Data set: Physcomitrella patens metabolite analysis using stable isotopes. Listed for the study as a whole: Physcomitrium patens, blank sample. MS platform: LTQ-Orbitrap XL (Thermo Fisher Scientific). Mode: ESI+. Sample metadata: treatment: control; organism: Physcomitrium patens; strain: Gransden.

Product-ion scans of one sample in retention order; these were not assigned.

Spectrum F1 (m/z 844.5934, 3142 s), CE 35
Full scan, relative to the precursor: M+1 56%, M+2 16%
High [> 33 %] | 666.4056	665.4807	361.1073
Mid [8–33 %] | 828.4355	809.5004	827.2233	647.5414	826.3242	705.2964	617.6060

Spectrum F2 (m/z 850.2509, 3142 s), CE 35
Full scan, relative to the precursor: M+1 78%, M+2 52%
High [> 33 %] | 545.3423
Mid [8–33 %] | 546.4007	355.1206	814.3156
Low [≤ 8 %] | 444.9579	281.1965	429.1954	502.7232	267.0920	814.9915

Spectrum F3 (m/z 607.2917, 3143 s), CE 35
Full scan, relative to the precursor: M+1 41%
High [> 33 %] | 547.3487	548.3007
Low [≤ 8 %] | 575.2559	473.2953	576.2795	549.3896

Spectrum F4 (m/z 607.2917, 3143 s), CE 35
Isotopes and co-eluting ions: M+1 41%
High [> 33 %] | 547.3281	548.3304
Low [≤ 8 %] | 575.3069	549.3244	579.3450	576.3467

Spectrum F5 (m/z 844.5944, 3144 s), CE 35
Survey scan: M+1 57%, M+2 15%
High [> 33 %] | 665.4232	361.2178
Mid [8–33 %] | 827.1765	327.3198	826.2123	808.9984	791.4221	269.1121	459.1324
Low [≤ 8 %] | 773.7567

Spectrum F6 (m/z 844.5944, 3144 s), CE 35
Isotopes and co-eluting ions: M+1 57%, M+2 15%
High [> 33 %] | 666.5497	361.3903	665.5323	574.5319	828.3178	810.7161
Mid [8–33 %] | 827.2557	592.5499	673.1342	810.0488

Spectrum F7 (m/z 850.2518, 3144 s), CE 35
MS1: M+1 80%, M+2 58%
High [> 33 %] | 545.3083
Mid [8–33 %] | 546.3866	355.0225	814.5537
Low [≤ 8 %] | 281.0807	429.0401	444.9400	341.0215	813.9058	370.9967

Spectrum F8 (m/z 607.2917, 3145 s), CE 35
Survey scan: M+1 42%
High [> 33 %] | 547.3518	548.3448
Low [≤ 8 %] | 575.2850	579.3286	576.3516

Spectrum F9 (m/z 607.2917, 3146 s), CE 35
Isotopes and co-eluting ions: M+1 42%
High [> 33 %] | 547.3380	548.3243
Low [≤ 8 %] | 575.3176	549.3908	576.3716	579.3505

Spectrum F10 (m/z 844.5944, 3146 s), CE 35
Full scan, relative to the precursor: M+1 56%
High [> 33 %] | 665.3768	361.2032
Mid [8–33 %] | 647.4536	827.0246	808.0063	573.7442	666.0637	642.4255	522.3863	791.5308

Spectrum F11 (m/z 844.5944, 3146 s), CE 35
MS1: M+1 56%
High [> 33 %] | 665.3985	361.2847
Mid [8–33 %] | 715.4527	799.6443	809.3190	574.1851	251.9431	561.5440	666.3701	359.4073

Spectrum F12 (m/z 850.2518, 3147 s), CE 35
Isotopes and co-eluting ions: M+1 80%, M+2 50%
High [> 33 %] | 545.3395
Mid [8–33 %] | 546.2982	355.0858
Low [≤ 8 %] | 814.6186	281.1155	444.7375	267.1108	370.9559

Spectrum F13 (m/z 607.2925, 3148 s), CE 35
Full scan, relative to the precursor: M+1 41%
High [> 33 %] | 547.3536	548.3353
Low [≤ 8 %] | 575.2652	579.3298

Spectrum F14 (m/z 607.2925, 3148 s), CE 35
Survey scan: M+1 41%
High [> 33 %] | 547.2859	548.3368
Low [≤ 8 %] | 575.3588	549.3754	579.3306	576.2977

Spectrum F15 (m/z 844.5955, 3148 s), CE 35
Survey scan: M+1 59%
High [> 33 %] | 665.5311	361.2801
Mid [8–33 %] | 647.5347	809.5222	825.7211
Low [≤ 8 %] | 827.0356	808.7122	523.4172	573.3503	455.2985

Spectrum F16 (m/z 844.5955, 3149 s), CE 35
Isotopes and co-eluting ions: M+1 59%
High [> 33 %] | 665.6552	827.2173	589.3702	785.4985	361.3436	666.6316	363.2960	788.2722
Mid [8–33 %] | 829.3651	757.4846

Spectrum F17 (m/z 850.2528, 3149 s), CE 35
High [> 33 %] | 545.3264
Mid [8–33 %] | 546.4468	355.1186
Low [≤ 8 %] | 814.3967	281.1190	370.9620	267.1695	444.9088	428.9681	502.7739

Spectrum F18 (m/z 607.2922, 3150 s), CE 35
High [> 33 %] | 547.3580	548.2934
Low [≤ 8 %] | 575.2746	576.3885	579.3542

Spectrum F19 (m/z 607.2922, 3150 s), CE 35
High [> 33 %] | 547.3322	548.3101
Low [≤ 8 %] | 575.3008	549.4174	576.3338	579.3325	473.2626

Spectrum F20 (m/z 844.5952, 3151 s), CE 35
High [> 33 %] | 665.4265	361.1664
Mid [8–33 %] | 647.3721	809.2604	827.1658	287.3496	573.6863	825.7438	489.3915	794.8746

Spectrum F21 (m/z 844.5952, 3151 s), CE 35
High [> 33 %] | 583.6494	666.0984	399.3873	255.2655	809.2732	607.5856	318.1130	539.2485	665.3452	451.3472

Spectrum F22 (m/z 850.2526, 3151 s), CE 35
High [> 33 %] | 545.3359
Mid [8–33 %] | 546.3267	355.0692
Low [≤ 8 %] | 814.4879	281.1218	370.9344	444.8698	428.9973	502.9177	341.1344

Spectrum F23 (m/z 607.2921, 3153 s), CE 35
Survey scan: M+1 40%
High [> 33 %] | 547.3809	548.3144
Low [≤ 8 %] | 575.2426	579.3479

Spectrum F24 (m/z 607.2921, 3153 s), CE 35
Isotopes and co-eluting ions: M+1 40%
High [> 33 %] | 547.3450	548.3499
Low [≤ 8 %] | 575.3040	549.3926	579.2954	576.2981

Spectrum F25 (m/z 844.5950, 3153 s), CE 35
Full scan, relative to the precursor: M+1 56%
High [> 33 %] | 665.6699	361.2414	809.4164
Mid [8–33 %] | 665.0176	551.3818	785.0764	573.7468	647.5018	799.2943	535.4989

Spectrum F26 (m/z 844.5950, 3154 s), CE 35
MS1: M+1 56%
High [> 33 %] | 361.2231	665.6931
Mid [8–33 %] | 666.8961	826.9124	697.4646	696.6894	381.0889	362.2506	555.8838	574.2973

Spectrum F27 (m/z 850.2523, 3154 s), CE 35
High [> 33 %] | 545.3681
Mid [8–33 %] | 546.4366	355.1086
Low [≤ 8 %] | 814.7671	429.0767	502.9500	281.1098	814.0667	370.7023	445.0033

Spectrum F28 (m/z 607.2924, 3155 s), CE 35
High [> 33 %] | 547.3203	548.3182
Low [≤ 8 %] | 575.2434	579.3599	549.2820	576.3556

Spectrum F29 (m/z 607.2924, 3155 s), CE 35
High [> 33 %] | 547.3581	548.3209
Low [≤ 8 %] | 575.3160	576.3492	549.4160	579.3765

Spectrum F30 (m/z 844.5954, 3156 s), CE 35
High [> 33 %] | 665.5844	361.3389
Mid [8–33 %] | 647.7363	826.6306	523.1937	573.3340	271.2756	505.2906	363.2881	825.8347
